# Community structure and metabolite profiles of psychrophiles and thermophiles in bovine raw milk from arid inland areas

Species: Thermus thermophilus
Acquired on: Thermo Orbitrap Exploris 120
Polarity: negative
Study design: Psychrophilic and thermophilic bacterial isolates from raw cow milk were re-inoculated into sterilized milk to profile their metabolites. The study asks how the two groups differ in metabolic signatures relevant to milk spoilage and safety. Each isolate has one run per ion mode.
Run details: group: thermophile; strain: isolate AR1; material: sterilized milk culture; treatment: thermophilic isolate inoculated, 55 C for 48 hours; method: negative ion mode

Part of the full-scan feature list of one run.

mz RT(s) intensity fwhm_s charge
194.8869 27 1.3e4 5 -
101.0247 28 1.2e5 1 1
287.9120 28 1.6e4 14 -
166.0513 28 1.3e4 6 -
194.9178 28 7.3e4 15 -
132.9237 29 2.5e4 25 -
116.9233 29 1.7e4 2 -
114.0200 29 1.3e4 14 -
193.0510 31 1.3e4 15 -
308.8562 31 1.3e4 5 -
404.8864 31 1.8e4 21 -
273.8917 32 1.7e5 30 -
101.0247 32 1.2e5 4 -
129.0560 32 1.6e5 19 -
304.9146 32 2.6e4 17 -
272.8914 32 2.3e4 5 -
472.8912 32 1.5e4 31 -
293.2128 32 1.4e4 25 -
255.9685 32 1.3e4 15 -
395.9142 33 2.0e4 30 -
101.0247 33 1.3e5 3 -
100.9339 33 3.5e4 15 -
214.9497 33 2.3e4 11 -
195.9152 33 1.4e4 2 -
330.9991 34 2.9e4 32 -
364.8898 34 1.6e4 21 -
468.8593 35 1.3e4 37 -
116.9343 35 1.7e4 5 -
288.9372 36 2.2e4 14 -
255.8808 37 4.1e4 28 -
116.9340 37 1.6e4 2 -
194.8970 37 6.6e4 12 -
194.8909 37 2.5e4 6 -
116.9234 38 2.0e4 11 -
466.9739 38 1.3e4 11 -
474.8912 38 2.5e4 14 -
173.0559 39 2.2e4 6 -
155.0465 39 1.3e4 23 -
111.0454 39 2.5e4 15 -
194.9214 39 2.2e4 2 -
195.9152 39 1.3e4 7 -
116.9341 39 1.6e4 3 -
264.9450 40 9.0e4 3 1
338.9849 40 5.2e4 3 1
195.8601 40 3.6e4 2 -
172.9389 40 3.0e4 2 -
174.0415 40 1.4e4 8 -
152.9866 40 1.4e4 3 -
130.0593 40 1.3e4 24 -
184.9587 40 8.2e4 2 -
168.9816 40 3.6e4 2 -
364.8797 40 1.7e4 2 -
138.9710 40 1.6e4 4 -
439.0559 40 7.1e4 2 1
194.0463 40 1.9e4 3 -
282.8639 40 1.8e4 2 -
394.8681 40 1.7e4 6 -
409.0451 40 1.2e4 2 -
181.0146 41 6.0e4 3 -
202.9153 41 3.6e4 2 -
192.8945 41 2.4e4 2 -
188.0567 41 2.0e4 4 -
214.8764 41 1.8e4 2 -
183.0301 41 1.4e4 7 -
468.8926 41 1.3e4 31 -
343.0675 41 1.3e4 4 -
412.9236 41 1.9e4 2 -
398.9157 41 1.6e4 5 -
315.0214 41 1.6e4 34 -
154.9659 41 1.5e4 4 -
311.8567 41 1.5e4 2 -
414.9242 42 2.9e4 7 -
411.9248 42 1.6e4 14 -
298.0607 42 5.0e4 2 -
194.9180 42 4.7e4 1 -
173.0822 42 4.1e4 2 -
394.9129 42 2.9e4 36 -
318.9364 42 1.5e4 15 -
471.8920 42 1.4e4 20 -
413.9249 42 1.4e4 3 -
175.0251 42 1.4e4 8 -
373.0077 42 1.3e4 14 -
278.9287 42 3.1e4 3 -
492.9020 42 1.5e4 7 -
416.9262 42 1.4e4 21 -
430.8334 42 1.3e5 1 -
202.9460 42 7.2e4 3 -
220.9562 42 6.6e4 1 -
349.0066 42 5.0e4 1 -
142.9791 42 4.4e4 2 -
275.8797 42 4.2e4 1 -
426.9843 42 2.6e4 1 -
355.8511 43 1.5e5 2 -
317.9228 43 1.3e5 1 -
312.8982 43 1.1e5 3 -
301.9079 43 8.7e4 1 -
280.9257 43 8.4e4 2 -
410.9692 43 7.0e4 1 -
412.9648 43 5.6e4 1 -
140.9834 43 1.4e4 1 -
277.8749 43 1.7e5 2 1
368.8810 43 1.6e5 3 1
436.8216 43 1.4e5 2 1
144.9777 43 1.1e5 2 -
434.8262 43 7.3e4 1 -
283.9188 43 6.2e4 2 -
416.8150 43 6.1e4 1 -
342.8861 43 4.6e4 2 -
516.7964 43 1.6e5 1 1
366.8851 43 1.3e5 3 1
476.7905 43 1.3e5 1 -
392.8251 43 1.2e5 1 -
286.9112 43 1.1e5 2 -
580.7553 43 9.9e4 1 -
360.8394 43 9.3e4 1 -
514.8001 43 9.1e4 1 1
394.8213 43 8.4e4 1 -
454.8334 43 6.8e4 2 -
424.8554 43 6.6e4 1 -
285.9147 43 6.5e4 2 -
578.7593 43 6.3e4 1 -
198.8979 43 6.3e4 3 -
244.9543 43 5.9e4 2 -
472.7985 43 5.4e4 1 -
390.8293 43 5.3e4 2 -
358.8430 43 5.0e4 2 -
418.8107 43 4.4e4 1 -
364.8888 43 4.0e4 2 -
201.8931 43 3.8e4 2 -
218.9052 43 3.0e4 2 -
124.9666 43 2.9e4 1 -
344.9219 43 2.4e4 1 -
456.8293 44 1.6e5 2 1
462.8175 44 1.3e5 1 -
522.7841 44 1.3e5 1 -
259.9177 44 1.2e5 2 -
241.9076 44 1.0e5 2 -
155.8659 44 1.0e5 2 -
358.8556 44 9.3e4 1 -
222.9522 44 8.9e4 2 -
432.8405 44 8.7e4 1 -
261.9137 44 8.6e4 1 -
384.8399 44 8.4e4 1 -
301.8743 44 8.4e4 1 -
226.9437 44 8.0e4 2 -
275.8888 44 7.9e4 2 -
402.8502 44 7.8e4 1 -
450.8503 44 7.1e4 1 -
430.8437 44 6.8e4 1 -
302.8712 44 6.8e4 1 -
482.8266 44 6.4e4 2 -
280.8678 44 6.1e4 1 -
181.9406 44 6.1e4 2 -
123.9693 44 5.8e4 2 -
225.9474 44 5.2e4 2 -
182.9377 44 4.5e4 2 -
100.9678 44 4.2e4 1 -
481.8303 44 4.2e4 1 -
138.9323 44 4.2e4 2 -
297.8827 44 4.1e4 2 -
355.9191 44 4.0e4 2 -
500.8371 44 3.8e4 1 -
452.8461 44 3.7e4 1 -
243.9031 44 3.0e4 1 -
472.9324 44 3.0e4 1 -
218.9152 44 3.0e4 2 -
281.9234 44 2.9e4 2 -
423.8585 44 2.9e4 1 -
350.8708 44 2.7e4 3 -
204.9417 44 2.6e4 1 -
115.0040 44 2.6e4 4 -
341.8903 44 2.4e4 3 -
370.8771 44 1.5e5 3 1
332.9920 44 1.4e5 2 -
296.8925 44 1.4e5 2 -
312.9092 44 1.3e5 2 1
153.8689 44 1.3e5 2 -
295.8959 44 1.1e5 2 -
312.9288 44 1.1e5 1 -
388.9108 44 1.1e5 1 -
144.8699 44 1.0e5 2 -
421.0662 44 9.0e4 3 -
267.0727 44 7.2e4 2 -
138.8903 44 7.2e4 3 -
160.9347 44 6.7e4 1 -
370.8999 44 5.9e4 2 -
422.8593 44 5.5e4 2 -
223.9516 44 5.4e4 2 -
302.9274 44 4.5e4 2 -
277.8845 44 4.2e4 2 -
139.8710 44 3.9e4 1 -
172.8427 44 3.9e4 2 -
337.0781 44 3.6e4 2 -
148.8641 44 3.5e4 1 -
281.0883 44 3.4e4 2 -
165.0408 44 3.1e4 3 -
157.9427 44 2.8e4 1 -
462.0928 44 2.7e4 3 -
201.9497 44 2.7e4 2 -
230.8016 44 1.6e5 1 -
